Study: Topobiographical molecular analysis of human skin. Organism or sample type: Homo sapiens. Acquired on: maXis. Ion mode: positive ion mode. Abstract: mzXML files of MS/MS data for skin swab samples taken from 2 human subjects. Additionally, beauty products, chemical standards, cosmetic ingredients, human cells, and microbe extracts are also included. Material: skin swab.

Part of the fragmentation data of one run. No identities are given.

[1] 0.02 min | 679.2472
164.073|4%
326.947|4%
337.103|55%
338.104|13%
339.107|6%
365.134|100%
366.138|29%
367.143|6%
465.082|4%
601.905|3%

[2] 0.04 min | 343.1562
105.032|42%
106.033|10%
163.075|100%
164.077|14%
177.793|3%
231.129|3%
283.973|3%
311.230|4%
324.087|3%

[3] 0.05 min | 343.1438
105.032|44%
106.037|6%
107.044|4%
163.074|100%
164.079|15%
192.032|3%
209.119|4%
218.885|4%
221.123|3%
332.194|4%

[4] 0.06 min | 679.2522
95.981|4%
236.055|4%
331.213|5%
336.152|4%
337.102|76%
338.109|20%
365.135|100%
366.138|34%
367.143|10%
556.600|4%

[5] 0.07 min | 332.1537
105.032|15%
106.034|4%
149.059|100%
150.061|12%
150.127|3%
218.074|4%
278.097|4%
315.122|6%
316.131|3%
320.066|3%

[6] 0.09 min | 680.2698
223.031|4%
261.114|4%
337.103|68%
338.104|12%
340.111|4%
365.135|100%
365.257|5%
366.138|24%
367.147|6%
576.813|4%

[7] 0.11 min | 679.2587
243.100|6%
337.104|57%
338.110|19%
339.111|5%
362.174|4%
365.134|100%
366.135|43%
367.147|5%
556.276|4%
660.556|5%

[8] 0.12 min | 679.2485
127.073|4%
260.944|3%
337.102|69%
338.103|12%
348.117|4%
365.134|100%
365.216|3%
366.136|34%
367.138|7%
419.069|3%

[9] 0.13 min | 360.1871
105.032|28%
151.091|4%
163.074|100%
164.077|12%
165.076|6%
194.007|4%
287.902|4%
320.165|4%
321.202|4%
343.155|8%

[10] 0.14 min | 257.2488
163.073|14%
185.092|8%
195.095|19%
219.023|8%
237.022|10%
237.113|10%
238.979|8%
239.121|10%
255.121|11%
257.246|100%

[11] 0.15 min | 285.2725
129.053|64%
129.094|64%
150.132|97%
163.074|100%
163.148|59%
187.176|64%
207.100|56%
224.104|64%
283.147|77%
283.266|97%

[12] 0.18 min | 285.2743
217.010|69%
223.092|74%
247.229|80%
247.241|69%
247.248|80%
258.065|72%
265.255|85%
267.159|69%
283.148|100%
283.267|69%

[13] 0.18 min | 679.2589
106.036|4%
225.159|4%
293.128|4%
337.103|53%
338.102|14%
365.133|100%
366.137|27%
429.895|4%
468.561|4%
515.989|4%

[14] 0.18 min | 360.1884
105.032|43%
106.036|10%
163.046|5%
163.075|100%
164.077|10%
213.015|4%
286.107|4%
297.001|4%
343.152|6%
345.112|4%

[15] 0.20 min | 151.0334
110.008|100%
111.009|32%
112.006|28%
128.019|80%
129.018|29%
130.015|16%
146.029|32%
148.025|10%
149.059|15%
151.036|10%

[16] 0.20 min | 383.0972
105.029|9%
149.058|10%
198.937|6%
232.925|8%
234.963|6%
331.212|6%
333.245|7%
356.263|8%
381.109|100%
383.101|29%

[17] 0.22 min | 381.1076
174.014|3%
200.039|3%
203.052|33%
216.013|5%
242.925|3%
274.126|2%
324.037|3%
333.898|3%
338.047|2%
381.109|100%

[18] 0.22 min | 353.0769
98.973|8%
168.037|7%
169.049|8%
177.061|7%
214.236|7%
219.028|11%
234.953|9%
283.046|7%
307.023|9%
353.079|100%

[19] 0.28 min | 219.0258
117.055|2%
148.088|2%
156.033|3%
177.059|3%
191.035|3%
201.080|3%
217.059|3%
217.103|3%
217.153|3%
219.025|100%

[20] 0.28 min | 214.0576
115.088|7%
128.019|7%
139.048|8%
152.030|31%
162.047|9%
169.025|8%
188.934|7%
192.061|8%
212.134|8%
214.058|100%

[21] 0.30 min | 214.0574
104.052|7%
110.069|7%
112.074|7%
125.073|7%
152.031|31%
153.037|8%
158.076|7%
192.055|14%
195.070|8%
214.058|100%

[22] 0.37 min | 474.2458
105.033|15%
132.101|100%
133.104|9%
163.074|41%
164.078|10%
182.077|6%
325.107|6%
337.104|6%
343.152|6%
344.159|6%

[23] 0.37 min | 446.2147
116.070|6%
132.102|100%
133.103|10%
149.059|17%
170.982|6%
230.114|6%
267.079|8%
270.108|6%
315.129|13%
368.929|6%

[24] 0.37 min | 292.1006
106.049|17%
118.085|14%
130.048|100%
132.100|12%
160.064|10%
203.053|14%
230.134|18%
258.129|15%
276.143|46%
277.149|12%

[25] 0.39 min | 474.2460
105.032|13%
130.051|7%
131.958|6%
132.101|100%
133.102|8%
133.135|5%
163.074|35%
164.077|13%
260.164|4%
343.152|9%

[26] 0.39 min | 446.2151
105.033|6%
129.022|6%
130.049|12%
132.101|100%
133.105|9%
149.056|13%
203.053|6%
219.135|7%
227.079|6%
444.201|10%

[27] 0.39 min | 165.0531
95.049|9%
103.054|15%
105.033|16%
119.045|12%
120.080|100%
121.062|9%
123.043|19%
147.044|26%
163.075|36%
165.053|21%

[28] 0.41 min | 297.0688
103.052|20%
113.019|14%
120.080|89%
139.051|11%
149.061|12%
166.086|100%
239.236|12%
257.244|26%
279.061|25%
297.069|71%

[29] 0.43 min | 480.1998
103.055|8%
120.080|100%
121.040|24%
121.082|19%
137.063|8%
139.049|30%
149.060|10%
166.085|79%
167.090|15%
182.081|9%

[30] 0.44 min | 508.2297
103.055|17%
107.048|14%
120.080|87%
121.084|12%
132.054|10%
163.075|29%
166.086|100%
167.089|13%
209.092|8%
337.103|11%

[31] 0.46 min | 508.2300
120.080|78%
132.101|9%
163.073|17%
164.079|8%
166.085|100%
167.090|13%
168.095|8%
170.058|6%
325.091|9%
337.103|8%

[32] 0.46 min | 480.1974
103.053|9%
120.080|100%
121.040|11%
121.085|12%
131.049|14%
137.061|7%
149.059|11%
166.085|93%
167.089|20%
391.210|7%

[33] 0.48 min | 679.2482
316.116|7%
337.103|62%
338.105|13%
361.172|7%
363.087|7%
365.133|100%
366.139|22%
473.026|7%
504.903|7%
509.246|7%

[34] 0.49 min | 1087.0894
166.086|17%
167.092|9%
204.044|10%
237.079|10%
503.149|10%
754.318|9%
844.076|9%
849.242|9%
922.011|100%
923.019|30%

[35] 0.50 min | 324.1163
120.082|22%
150.066|15%
152.029|7%
166.085|18%
192.076|100%
193.074|14%
200.051|7%
227.141|7%
285.277|29%
285.331|7%

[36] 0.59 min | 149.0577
103.054|7%
105.033|39%
106.039|8%
107.045|8%
110.009|9%
127.042|10%
128.024|8%
131.069|8%
134.045|8%
149.058|100%

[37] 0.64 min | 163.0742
102.044|3%
103.055|9%
105.033|13%
120.080|100%
131.049|3%
149.059|6%
163.075|31%

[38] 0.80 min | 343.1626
105.033|55%
106.036|8%
117.066|5%
155.029|4%
163.075|100%
164.078|26%
165.943|5%
274.936|5%
305.013|5%
317.825|5%

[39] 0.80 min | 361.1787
105.033|24%
106.037|10%
138.955|4%
151.074|4%
163.074|100%
164.078|17%
222.043|4%
225.114|4%
254.931|5%
286.696|4%

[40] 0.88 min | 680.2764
294.979|4%
337.103|34%
338.106|14%
365.135|100%
366.138|27%
367.146|8%
501.044|5%
505.556|5%
589.154|4%
656.749|4%

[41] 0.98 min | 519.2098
118.065|10%
146.058|14%
188.069|48%
189.072|13%
205.097|100%
206.101|12%
207.107|11%
337.098|31%
338.107|10%
391.054|7%

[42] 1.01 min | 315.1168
105.032|32%
106.037|11%
119.081|6%
149.059|100%
150.061|12%
155.103|10%
181.084|5%
217.074|5%
231.096|6%
263.139|6%

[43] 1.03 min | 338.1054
127.015|7%
144.081|12%
150.086|8%
166.081|8%
188.067|24%
197.012|8%
205.099|15%
218.006|8%
290.096|8%
338.107|100%

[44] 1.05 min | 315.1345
99.079|6%
105.033|28%
106.034|15%
149.058|100%
150.061|22%
184.992|6%
185.114|6%
192.978|6%
214.999|6%
220.010|6%

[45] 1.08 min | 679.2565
188.074|5%
274.126|5%
337.102|61%
338.100|19%
365.135|100%
366.137|24%
367.143|10%
368.146|5%
369.108|7%
424.479|5%

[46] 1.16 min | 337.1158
115.054|28%
118.064|77%
129.062|23%
146.062|42%
177.994|22%
188.069|100%
205.095|29%
206.101|22%
247.054|22%
316.098|22%

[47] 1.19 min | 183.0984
97.967|8%
111.082|10%
119.016|9%
123.042|12%
125.058|11%
141.957|10%
155.101|8%
163.072|8%
165.085|13%
183.098|100%

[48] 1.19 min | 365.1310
115.053|3%
117.070|3%
118.065|4%
143.074|3%
146.060|5%
188.070|10%
195.050|3%
205.096|13%
243.099|5%
365.136|100%

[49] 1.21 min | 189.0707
115.054|21%
117.055|11%
118.064|20%
142.064|16%
143.074|21%
144.080|22%
146.059|100%
147.062|11%
169.046|9%
170.055|18%

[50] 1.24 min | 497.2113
105.032|13%
190.048|7%
205.096|10%
223.159|7%
297.138|7%
337.103|100%
338.108|32%
365.136|25%
366.136|8%
422.119|7%

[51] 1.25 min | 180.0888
107.046|42%
111.045|27%
143.105|65%
151.050|25%
161.001|32%
162.134|25%
166.040|27%
171.034|32%
171.082|100%
180.090|85%

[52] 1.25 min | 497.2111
125.071|6%
293.101|6%
304.080|6%
337.103|100%
338.107|29%
339.074|6%
339.107|14%
365.135|20%
366.136|7%
416.120|7%

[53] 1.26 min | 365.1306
118.063|4%
132.080|3%
146.060|4%
167.070|3%
188.068|10%
189.072|3%
205.096|13%
346.136|2%
347.148|2%
365.134|100%

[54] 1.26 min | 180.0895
113.967|26%
135.076|30%
137.063|26%
143.107|100%
147.078|32%
168.055|28%
168.083|28%
171.087|80%
178.108|30%
180.089|36%

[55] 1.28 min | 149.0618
100.038|7%
105.033|50%
109.039|8%
118.050|7%
127.050|7%
131.090|6%
132.004|9%
132.051|7%
146.994|11%
149.058|100%

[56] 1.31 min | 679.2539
161.001|8%
290.879|7%
337.101|76%
338.107|20%
365.134|100%
366.135|27%
379.978|8%
404.138|7%
570.043|7%
644.159|7%

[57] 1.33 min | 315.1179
105.033|31%
139.009|4%
149.060|100%
150.062|12%
157.084|23%
183.099|9%
268.021|4%
270.059|4%
270.099|4%
313.139|6%

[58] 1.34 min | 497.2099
110.070|6%
161.012|6%
167.072|6%
179.978|7%
246.015|7%
337.104|100%
338.106|34%
339.105|6%
365.130|15%
366.148|6%

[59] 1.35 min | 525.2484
92.932|6%
205.048|7%
217.048|7%
225.028|6%
337.105|11%
365.136|100%
366.139|36%
367.142|14%
372.052|7%
434.123|7%

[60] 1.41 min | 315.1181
105.032|22%
106.034|5%
149.014|4%
149.059|100%
150.064|13%
151.065|4%
157.083|6%
183.096|6%
236.122|4%
291.035|4%

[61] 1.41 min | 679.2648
194.029|6%
337.105|44%
338.107|20%
339.112|5%
365.134|100%
366.141|23%
367.138|6%
443.162|5%
475.186|5%
667.292|5%

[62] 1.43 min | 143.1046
91.055|6%
97.064|12%
97.101|15%
107.085|48%
108.089|6%
112.084|7%
118.046|12%
125.095|100%
127.051|8%
143.107|54%

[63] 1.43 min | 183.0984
97.969|5%
123.042|6%
140.047|9%
147.045|7%
159.968|7%
165.086|12%
167.104|6%
172.076|6%
181.080|9%
183.099|100%

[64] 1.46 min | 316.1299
105.033|25%
149.058|100%
150.061|16%
157.081|6%
169.126|4%
183.098|5%
191.028|4%
197.012|4%
271.112|4%
299.142|4%

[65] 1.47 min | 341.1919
105.032|55%
163.074|100%
164.075|7%
181.085|35%
183.098|79%
184.102|13%
217.097|5%
257.254|5%
321.116|5%
339.107|7%

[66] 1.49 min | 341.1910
105.032|39%
141.004|4%
163.074|100%
181.083|31%
182.082|6%
183.099|45%
184.101|11%
225.109|6%
229.120|4%
339.114|4%

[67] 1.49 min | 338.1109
131.110|8%
141.115|10%
178.076|8%
179.066|16%
181.082|49%
183.100|31%
217.013|8%
259.171|8%
277.073|10%
338.108|100%

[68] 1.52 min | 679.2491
105.036|5%
135.041|5%
337.105|54%
338.104|17%
339.109|5%
365.134|100%
366.137|27%
367.143|6%
383.089|8%
581.248|5%

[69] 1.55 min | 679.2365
133.100|6%
301.948|6%
321.251|6%
337.106|59%
338.107|19%
339.106|7%
364.182|6%
365.134|100%
366.137|33%
461.991|5%

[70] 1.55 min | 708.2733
239.061|8%
256.922|9%
351.080|8%
364.201|9%
365.136|100%
366.137|41%
367.140|11%
501.127|9%
574.957|8%
628.966|10%

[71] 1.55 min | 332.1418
93.076|7%
105.033|44%
143.108|7%
149.059|100%
150.062|19%
159.118|6%
173.092|7%
213.158|8%
244.051|7%
251.061|7%

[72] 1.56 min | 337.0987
105.031|2%
163.072|2%
181.082|10%
183.096|2%
206.089|2%
223.091|2%
245.072|2%
296.994|2%
320.191|2%
337.103|100%

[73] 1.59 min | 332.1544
105.035|17%
125.060|6%
149.059|100%
150.063|16%
217.124|6%
227.052|7%
233.113|6%
263.077|7%
270.012|7%
293.135|6%

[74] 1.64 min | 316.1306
105.031|21%
141.089|5%
149.058|100%
150.062|17%
159.098|5%
183.094|5%
218.912|6%
245.127|5%
256.056|5%
273.024|5%

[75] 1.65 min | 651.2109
130.054|7%
149.057|6%
161.042|6%
293.033|7%
337.104|100%
338.105|32%
338.163|6%
339.106|9%
365.132|11%
522.599|6%

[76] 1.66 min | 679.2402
163.072|7%
207.126|7%
227.996|8%
337.102|79%
338.109|22%
339.180|7%
365.134|100%
366.136|32%
367.138|10%
432.790|7%

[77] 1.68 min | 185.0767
95.050|8%
97.970|13%
125.985|8%
141.957|18%
153.047|8%
155.034|8%
165.089|15%
166.054|8%
167.109|13%
183.098|100%

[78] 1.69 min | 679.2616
151.076|5%
248.105|5%
337.104|61%
338.102|12%
365.135|100%
366.138|26%
399.141|5%
459.077|5%
491.586|5%
509.129|5%

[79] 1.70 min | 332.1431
105.033|39%
135.946|8%
149.059|100%
150.063|13%
152.050|9%
197.126|6%
203.026|8%
256.098|7%
304.194|8%
315.120|6%

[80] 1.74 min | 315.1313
105.032|35%
106.039|7%
149.059|100%
150.063|21%
151.065|7%
160.989|6%
177.046|6%
199.068|6%
279.116|6%
283.106|6%

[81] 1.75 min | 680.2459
255.122|5%
291.042|5%
330.200|6%
337.102|48%
338.106|17%
339.107|5%
357.079|6%
365.135|100%
366.139|26%
601.534|6%

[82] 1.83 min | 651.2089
95.907|7%
229.048|8%
324.055|7%
337.104|100%
338.105|20%
365.136|14%
399.081|8%
494.212|9%
592.784|7%
648.769|7%

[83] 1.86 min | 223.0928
116.960|10%
119.040|13%
133.025|11%
198.141|11%
204.088|10%
205.082|13%
206.094|13%
217.080|16%
221.080|14%
223.093|100%

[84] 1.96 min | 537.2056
223.089|9%
225.109|20%
244.100|6%
291.083|6%
303.079|7%
337.102|100%
338.109|31%
339.105|12%
365.132|20%
476.539|6%

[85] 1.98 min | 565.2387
115.050|6%
138.129|5%
139.035|5%
225.111|11%
291.086|11%
337.102|8%
365.134|100%
366.140|42%
367.144|9%
448.228|6%

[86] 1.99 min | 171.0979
109.028|26%
109.065|15%
111.006|11%
125.098|15%
126.032|27%
141.053|94%
151.077|11%
153.089|11%
169.048|100%
171.098|48%

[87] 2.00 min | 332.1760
105.035|20%
106.033|8%
131.019|8%
139.058|8%
149.059|100%
150.060|10%
151.045|12%
313.084|10%
315.119|19%
332.174|44%

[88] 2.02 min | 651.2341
139.039|10%
181.047|10%
207.063|9%
291.085|55%
292.093|10%
337.102|100%
338.106|31%
365.134|10%
366.127|8%
517.123|7%

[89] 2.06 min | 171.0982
93.032|3%
109.027|5%
110.034|4%
111.006|8%
126.031|7%
141.054|24%
142.056|3%
151.036|2%
169.048|29%
171.098|100%

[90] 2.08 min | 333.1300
105.032|21%
120.081|14%
122.034|13%
137.059|51%
149.059|100%
150.064|15%
165.071|12%
167.068|67%
168.071|21%
315.130|13%

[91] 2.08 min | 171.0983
109.028|2%
111.006|4%
125.060|2%
126.029|2%
141.054|11%
142.058|3%
151.034|2%
153.093|2%
169.048|16%
171.099|100%

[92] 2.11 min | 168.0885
112.044|10%
117.089|23%
122.077|5%
131.107|27%
133.056|7%
149.117|100%
150.121|14%
151.121|8%
166.146|7%
168.090|58%

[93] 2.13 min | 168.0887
109.063|9%
117.090|28%
131.105|22%
143.096|10%
144.051|10%
148.085|10%
149.116|100%
150.123|23%
151.077|15%
168.091|99%

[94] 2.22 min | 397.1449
153.047|8%
167.069|35%
209.077|100%
210.079|13%
213.110|11%
251.125|10%
259.057|8%
344.064|9%
345.129|22%
397.145|93%

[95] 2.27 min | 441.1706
100.970|9%
163.078|12%
215.142|12%
239.088|13%
259.065|13%
336.855|10%
355.075|9%
367.144|10%
426.924|10%
441.171|100%

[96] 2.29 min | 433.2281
127.037|17%
203.070|12%
231.170|41%
232.168|14%
253.055|10%
284.122|100%
285.119|19%
302.138|28%
303.141|18%
415.216|18%

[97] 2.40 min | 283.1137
102.054|14%
135.080|9%
165.090|13%
231.143|13%
245.073|12%
247.130|12%
265.142|13%
267.127|11%
281.133|71%
283.113|100%

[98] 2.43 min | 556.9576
149.057|16%
163.073|17%
167.070|19%
215.138|22%
301.103|23%
337.101|22%
347.149|100%
348.155|19%
460.162|17%
556.953|62%

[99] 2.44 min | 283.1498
109.070|3%
136.956|2%
175.122|2%
193.163|3%
197.012|4%
265.141|17%
268.081|2%
281.100|6%
281.133|17%
283.150|100%

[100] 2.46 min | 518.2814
102.053|18%
110.070|15%
129.101|22%
179.078|13%
187.110|14%
247.128|16%
265.141|13%
283.150|23%
337.106|22%
518.285|100%

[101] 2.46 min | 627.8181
253.096|15%
265.145|22%
282.140|11%
283.150|100%
284.154|17%
365.137|41%
366.134|12%
367.129|13%
467.182|13%
627.824|53%

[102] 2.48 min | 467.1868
149.060|9%
175.104|12%
243.084|9%
247.035|8%
253.144|9%
265.141|9%
281.137|11%
347.135|8%
364.148|8%
467.186|100%

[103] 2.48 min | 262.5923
107.085|69%
143.105|51%
159.081|74%
181.119|80%
207.140|56%
209.116|78%
227.128|100%
228.133|54%
245.141|63%
251.083|90%

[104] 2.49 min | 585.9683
110.070|4%
129.101|7%
159.109|5%
253.091|9%
283.151|7%
365.137|4%
391.178|6%
480.231|4%
529.302|4%
585.969|100%

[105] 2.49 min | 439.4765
106.049|26%
110.070|23%
129.099|36%
253.093|30%
263.147|33%
300.160|23%
430.468|36%
434.977|34%
435.228|40%
439.477|100%

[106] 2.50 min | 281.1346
125.098|10%
136.076|10%
153.091|17%
163.072|16%
203.108|10%
209.079|14%
223.132|10%
265.137|19%
279.118|22%
281.134|100%

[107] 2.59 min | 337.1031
130.035|3%
155.125|3%
185.130|3%
197.080|3%
225.150|3%
248.086|3%
277.096|3%
303.189|4%
335.172|3%
337.102|100%

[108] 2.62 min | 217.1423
95.047|13%
95.084|12%
113.094|24%
125.093|16%
143.104|12%
169.056|16%
183.100|26%
185.116|21%
188.071|11%
217.142|100%

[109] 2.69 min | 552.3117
110.071|10%
125.054|11%
140.047|11%
156.076|11%
181.048|100%
182.049|10%
337.103|13%
365.133|16%
549.154|33%
552.313|48%

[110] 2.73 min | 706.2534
170.123|8%
181.049|14%
185.079|11%
343.104|8%
365.135|100%
366.134|17%
367.164|10%
389.121|15%
623.497|8%
641.124|7%

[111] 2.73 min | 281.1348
139.034|7%
149.020|5%
151.075|4%
165.089|9%
167.114|5%
181.045|4%
222.144|4%
251.124|6%
265.141|7%
281.135|100%

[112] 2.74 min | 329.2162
105.031|12%
149.059|25%
155.104|4%
175.119|6%
197.059|6%
203.074|4%
238.093|4%
311.205|5%
312.192|5%
329.216|100%

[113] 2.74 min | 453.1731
140.043|15%
181.048|100%
182.052|19%
185.076|11%
209.080|25%
227.093|34%
267.153|22%
299.125|13%
325.090|19%
344.113|16%

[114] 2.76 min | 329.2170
105.032|18%
123.079|9%
149.059|68%
150.065|10%
155.105|11%
163.072|16%
189.128|7%
237.089|8%
275.109|8%
329.217|100%

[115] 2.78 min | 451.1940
147.043|19%
167.069|19%
181.084|20%
182.083|15%
199.076|17%
229.106|17%
329.136|33%
347.147|100%
348.151|39%
421.184|57%

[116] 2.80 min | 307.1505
136.988|8%
137.021|8%
138.063|9%
144.096|8%
181.050|41%
209.154|12%
237.032|12%
286.114|9%
291.194|10%
307.150|100%

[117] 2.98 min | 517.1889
137.060|18%
138.066|11%
153.055|10%
167.071|10%
185.077|25%
211.094|100%
212.098|16%
451.173|17%
482.182|9%
515.238|10%

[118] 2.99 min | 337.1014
123.045|5%
123.078|5%
141.051|6%
145.086|6%
163.046|6%
264.094|5%
303.149|6%
335.151|6%
335.177|14%
337.104|100%
